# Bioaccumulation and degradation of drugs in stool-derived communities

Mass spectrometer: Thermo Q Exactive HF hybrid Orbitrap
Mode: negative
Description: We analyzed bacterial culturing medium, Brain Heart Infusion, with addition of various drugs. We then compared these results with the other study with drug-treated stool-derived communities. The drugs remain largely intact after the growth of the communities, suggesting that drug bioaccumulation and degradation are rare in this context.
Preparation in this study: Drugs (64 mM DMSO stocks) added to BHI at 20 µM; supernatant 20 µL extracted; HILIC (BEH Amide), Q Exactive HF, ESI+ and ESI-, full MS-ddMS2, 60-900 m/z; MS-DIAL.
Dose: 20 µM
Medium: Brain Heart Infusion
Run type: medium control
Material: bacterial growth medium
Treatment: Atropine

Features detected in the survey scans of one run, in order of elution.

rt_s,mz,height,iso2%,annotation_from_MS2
178,469.278,1.8e6,-,
178,331.199,1.7e6,-,
178,393.222,1.6e6,-,
178,255.110,5.1e6,-,
178,146.101,2.9e6,-,
178,333.142,1.8e6,-,
178,225.099,1.0e7,-,C9H13N4O3-
178,261.073,4.9e6,-,C9H13N2O7-
178,218.078,2.7e6,7,
178,176.056,2.4e6,-,C6H10NO5-
178,575.232,1.9e6,-,
178,260.089,1.7e6,-,C9H14N3O6-
178,190.072,1.7e6,25,
179,216.135,7.1e6,-,C9H18N3O3-
179,488.200,3.6e6,-,
179,91.003,2.7e6,-,
179,283.105,1.6e6,-,C11H15N4O5-
179,244.142,1.5e6,-,C9H18N5O3-
179,319.126,3.8e6,-,C11H19N4O7-
180,389.132,2.4e6,-,
180,258.039,2.0e6,-,
180,247.057,1.5e6,-,C8H11N2O7-
180,246.146,2.9e6,-,
180,241.094,2.0e6,-,
180,111.008,1.7e6,-,
181,375.116,3.3e6,2,
181,274.141,1.9e6,-,C11H20N3O5-
181,202.119,1.6e6,-,
182,275.125,2.7e6,-,
182,331.163,1.8e6,-,C13H23N4O6-
182,111.008,1.7e6,-,
182,549.217,1.6e6,6,
182,232.130,2.0e6,-,
182,260.125,1.5e6,-,C10H18N3O5-
183,221.060,4.0e6,4,C7H14N2O4S [M-H]-
184,307.151,1.5e6,-,
184,112.936,5.5e7,-,
184,114.932,4.9e6,-,
184,91.003,3.9e6,-,
185,96.959,4.9e7,4,
185,194.927,1.1e7,-,
185,96.959,4.9e7,4,
187,112.985,6.2e6,-,
188,96.969,2.4e6,-,
190,130.087,1.7e6,-,
191,96.969,2.5e6,-,
193,112.985,6.9e6,-,
197,96.969,2.2e6,-,
197,130.087,1.6e6,-,
200,112.985,8.1e6,-,
201,130.087,1.5e6,-,
202,112.985,8.5e6,-,
205,96.969,1.9e6,-,
205,96.969,2.0e6,-,
207,96.969,1.9e6,-,
207,91.003,3.8e6,-,
208,130.087,1.5e6,-,
212,130.087,1.6e6,-,
213,112.985,9.6e6,-,
213,96.969,1.8e6,-,
214,116.928,1.7e6,-,
217,116.928,1.8e6,-,
217,96.969,1.7e6,-,
218,96.969,1.6e6,-,
223,130.087,1.6e6,-,
